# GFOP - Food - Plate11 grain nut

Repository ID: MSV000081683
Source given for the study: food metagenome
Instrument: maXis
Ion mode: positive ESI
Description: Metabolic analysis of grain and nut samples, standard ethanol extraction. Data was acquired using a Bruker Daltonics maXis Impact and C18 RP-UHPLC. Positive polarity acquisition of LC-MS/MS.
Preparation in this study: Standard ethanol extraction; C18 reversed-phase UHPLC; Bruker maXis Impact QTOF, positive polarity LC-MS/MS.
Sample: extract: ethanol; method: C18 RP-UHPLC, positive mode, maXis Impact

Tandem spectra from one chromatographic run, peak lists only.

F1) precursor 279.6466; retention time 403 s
peak_mz = [104.1061, 125.0003, 131.0041, 136.9286, 139.0318, 154.9411, 172.9517, 180.9560, 181.0293, 184.0735, 190.9626, 198.9656, 216.9807, 240.0982]
abundance = [2213, 10000, 1547, 1461, 1257, 1547, 1624, 2327, 2087, 9678, 1532, 2712, 1588, 3281]

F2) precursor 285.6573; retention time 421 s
peak_mz = [86.0978, 104.1058, 125.0012, 131.0008, 136.9314, 139.0310, 162.9469, 172.9521, 180.9579, 184.0736, 190.9619, 198.9678, 216.9780, 228.9789]
abundance = [2329, 5669, 2825, 4504, 4812, 1952, 2517, 2996, 3289, 10000, 3938, 5479, 6714, 3425]

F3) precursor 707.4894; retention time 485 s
peak_mz = [184.0732, 185.0726, 704.5179, 707.4910]
abundance = [8511, 360, 331, 10000]

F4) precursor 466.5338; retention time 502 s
peak_mz = [159.0933, 188.0709, 189.0722, 205.0968, 337.1989, 466.5355]
abundance = [1132, 3035, 412, 418, 273, 10000]

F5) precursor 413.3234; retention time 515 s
peak_mz = [124.9995, 319.1856, 337.2019, 339.2167, 413.3235]
abundance = [404, 329, 1316, 860, 10000]

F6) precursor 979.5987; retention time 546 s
peak_mz = [282.2819, 283.2849, 304.2606, 306.2788, 307.2823, 308.2906, 573.4924, 575.5044, 576.5055, 577.5200, 599.5075, 600.5125, 683.3638, 979.5953]
abundance = [1442, 367, 388, 5225, 966, 672, 527, 3940, 1431, 708, 672, 287, 391, 10000]

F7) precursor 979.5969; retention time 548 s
peak_mz = [239.2378, 282.2744, 283.2883, 304.2569, 306.2795, 307.2820, 308.2867, 575.5014, 576.5074, 577.5158, 599.5032, 600.5095, 683.3619, 979.5992]
abundance = [315, 1466, 497, 500, 6587, 1768, 396, 4800, 2139, 801, 928, 479, 291, 10000]

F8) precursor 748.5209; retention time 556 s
peak_mz = [95.0860, 184.0718, 239.2365, 263.2366, 313.2745, 337.2733, 575.4345, 575.5055, 576.5063, 577.5117, 603.5321, 604.5353, 605.5441, 709.3837]
abundance = [411, 2869, 360, 562, 724, 529, 411, 10000, 3572, 908, 341, 1061, 317, 367]

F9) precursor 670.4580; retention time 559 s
peak_mz = [123.1178, 155.0088, 573.4944, 575.5060, 576.5076, 667.3864, 667.4722, 668.4256, 668.6337, 670.4537]
abundance = [472, 432, 938, 1730, 1433, 573, 483, 461, 450, 10000]

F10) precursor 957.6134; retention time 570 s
peak_mz = [261.2224, 279.2319, 282.2790, 337.2741, 338.2742, 353.2689, 354.2725, 575.5072, 615.4984, 616.4993, 777.5465, 953.5859, 954.5909, 955.6003]
abundance = [1277, 2214, 1174, 10000, 1431, 4377, 1002, 914, 4785, 1678, 1060, 1384, 1744, 1334]

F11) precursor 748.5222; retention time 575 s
peak_mz = [123.1174, 184.0729, 185.0775, 239.2348, 263.2353, 313.2738, 337.2742, 575.5045, 576.5077, 577.5158, 604.5370, 605.5555, 709.3793, 746.5649]
abundance = [448, 5757, 370, 710, 443, 1004, 895, 10000, 3740, 1133, 854, 460, 839, 450]

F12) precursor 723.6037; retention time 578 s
peak_mz = [120.9651, 184.0718, 263.2386, 579.5270, 599.5056, 600.5040, 601.5206, 622.4880, 623.4911, 629.4697, 720.4586, 721.4824, 723.6017]
abundance = [414, 878, 468, 338, 1749, 952, 767, 690, 602, 345, 372, 418, 10000]

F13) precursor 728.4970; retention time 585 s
peak_mz = [184.0730, 337.0946, 337.2769, 575.5010, 599.5029, 600.5027, 728.4988]
abundance = [4973, 415, 460, 522, 2225, 1282, 10000]

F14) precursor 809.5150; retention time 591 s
peak_mz = [184.0735, 185.0800, 237.2202, 239.2361, 549.4876, 550.4916, 551.4949]
abundance = [5020, 352, 478, 514, 10000, 4087, 1189]

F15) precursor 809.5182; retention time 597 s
peak_mz = [146.9826, 184.0738, 237.2202, 239.2368, 549.4883, 550.4908, 551.4985]
abundance = [374, 3503, 747, 303, 10000, 3833, 838]

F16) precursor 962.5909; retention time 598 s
peak_mz = [337.2710, 575.4967, 681.3544, 682.3554, 683.3616, 684.3670, 962.5894]
abundance = [148, 181, 797, 233, 581, 139, 10000]

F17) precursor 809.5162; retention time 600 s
peak_mz = [109.1002, 184.0723, 237.2208, 239.2359, 549.4878, 550.4887, 551.4962]
abundance = [325, 3374, 416, 466, 10000, 4036, 1053]

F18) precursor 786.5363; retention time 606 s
peak_mz = [184.0730, 185.0764, 784.5828, 786.5386]
abundance = [10000, 585, 558, 1538]

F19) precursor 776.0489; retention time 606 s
peak_mz = [117.0897, 146.9810, 184.0725, 447.2911, 505.3382, 575.5040, 576.5063, 597.4859, 598.4916, 601.5188, 621.4180, 721.4775, 722.4821, 772.5831]
abundance = [686, 9658, 7432, 800, 680, 3816, 694, 7554, 1628, 775, 662, 10000, 1787, 897]

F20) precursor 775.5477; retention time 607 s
peak_mz = [146.9812, 184.0733, 389.2502, 447.2971, 505.3360, 563.3738, 575.5034, 576.5059, 597.4839, 621.4205, 721.4768, 722.4884, 737.5035, 772.5811]
abundance = [5620, 10000, 625, 756, 753, 548, 2683, 630, 5933, 673, 6001, 515, 627, 828]

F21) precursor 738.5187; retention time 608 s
peak_mz = [184.0731, 185.0759, 186.0774, 187.0819, 304.2628, 306.2791, 308.2947, 597.4870, 598.4891, 599.4927, 601.5196, 602.5285, 735.4496, 735.5609]
abundance = [10000, 3311, 3155, 370, 623, 553, 562, 2922, 1111, 524, 1249, 449, 423, 723]

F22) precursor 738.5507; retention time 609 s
peak_mz = [184.0732, 185.0755, 186.0784, 187.0809, 304.2614, 306.2771, 597.4901, 598.4955, 599.5005, 601.5184, 735.4611, 735.5619, 736.4445, 738.5480]
abundance = [10000, 2886, 2856, 596, 1343, 468, 2382, 831, 620, 1263, 451, 974, 366, 9038]

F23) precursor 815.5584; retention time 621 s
peak_mz = [184.0733, 185.0759, 815.5593]
abundance = [10000, 595, 4839]

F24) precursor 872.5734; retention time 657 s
peak_mz = [184.0711, 417.2384, 475.2892, 533.3357, 575.5068, 649.4175, 850.5739, 870.1116, 872.5746]
abundance = [451, 438, 289, 341, 652, 350, 344, 308, 10000]

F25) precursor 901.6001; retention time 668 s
peak_mz = [87.0456, 417.2674, 533.3301, 575.5173, 591.3636, 599.5035, 601.5195, 602.5197, 603.5247, 604.5363, 605.5605, 765.4874, 881.7575, 901.5966]
abundance = [365, 315, 368, 305, 441, 554, 965, 368, 667, 305, 292, 338, 312, 10000]

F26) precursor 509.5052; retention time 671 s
peak_mz = [226.2179, 253.2634, 254.2493, 255.2527, 271.2747, 281.2944, 282.2797, 283.2823, 284.2855, 299.3054, 310.3086, 506.5272, 507.3284, 507.5366]
abundance = [1121, 1057, 8809, 1238, 1859, 1761, 10000, 1796, 470, 1399, 871, 592, 518, 866]

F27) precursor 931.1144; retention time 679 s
peak_mz = [337.1648, 475.2876, 601.5156, 602.5317, 603.5231, 707.4460, 765.4914, 823.5374, 931.1165]
abundance = [427, 274, 492, 261, 267, 316, 365, 316, 10000]

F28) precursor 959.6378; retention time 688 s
peak_mz = [117.0891, 157.1174, 591.3802, 765.4987, 959.6390]
abundance = [379, 300, 348, 537, 10000]

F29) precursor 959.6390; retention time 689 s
peak_mz = [99.0739, 417.2475, 447.3005, 533.3240, 679.4631, 707.4667, 737.5079, 765.4950, 959.6372]
abundance = [278, 316, 242, 252, 290, 357, 469, 246, 10000]

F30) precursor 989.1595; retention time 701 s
peak_mz = [591.3643, 989.1625]
abundance = [726, 10000]

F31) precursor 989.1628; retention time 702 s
peak_mz = [987.6769, 988.6626, 989.1599, 989.5456]
abundance = [465, 9038, 10000, 591]

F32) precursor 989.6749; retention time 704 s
peak_mz = [988.6583, 989.0522, 989.1611, 989.6813]
abundance = [7114, 445, 6934, 10000]

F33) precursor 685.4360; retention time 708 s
peak_mz = [683.4387, 685.4351]
abundance = [226, 10000]

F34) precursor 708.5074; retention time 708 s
peak_mz = [439.1999, 495.2643, 496.2724, 497.2700, 551.3289, 552.3344, 553.3275, 607.3924, 608.3931, 609.3969, 663.4539, 664.4584, 665.4614, 708.5079]
abundance = [942, 5352, 1720, 424, 8066, 2238, 592, 10000, 3479, 768, 7842, 3804, 1232, 412]

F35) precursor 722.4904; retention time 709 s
peak_mz = [439.2054, 495.2658, 496.2715, 551.3282, 552.3321, 553.3353, 607.3904, 608.3940, 609.3961, 663.4525, 664.4539, 665.4600, 685.4348, 686.4352]
abundance = [1159, 6553, 2300, 8706, 2844, 568, 10000, 4272, 915, 8208, 3394, 1003, 5117, 1252]

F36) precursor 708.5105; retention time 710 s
peak_mz = [439.2014, 495.2680, 496.2696, 497.2693, 551.3276, 552.3299, 553.3334, 607.2700, 607.3914, 608.3947, 609.3975, 663.4536, 664.4608, 665.4677]
abundance = [938, 7041, 2544, 503, 10000, 3008, 944, 341, 9834, 4368, 719, 8701, 4014, 755]

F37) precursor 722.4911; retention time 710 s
peak_mz = [439.2051, 495.2654, 496.2723, 551.3289, 552.3319, 553.3380, 607.3920, 608.3950, 609.3992, 663.4548, 664.4573, 665.4590, 685.4370, 686.4393]
abundance = [1630, 7739, 2852, 10000, 4243, 847, 9883, 3801, 878, 7544, 3311, 938, 3965, 904]

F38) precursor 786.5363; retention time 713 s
peak_mz = [124.0885, 125.0824, 184.0721, 185.0798, 495.2634, 551.3209, 552.3287, 607.3890, 608.3950, 663.4514, 664.4507, 784.5909]
abundance = [3503, 969, 10000, 580, 808, 895, 907, 864, 574, 907, 580, 1018]
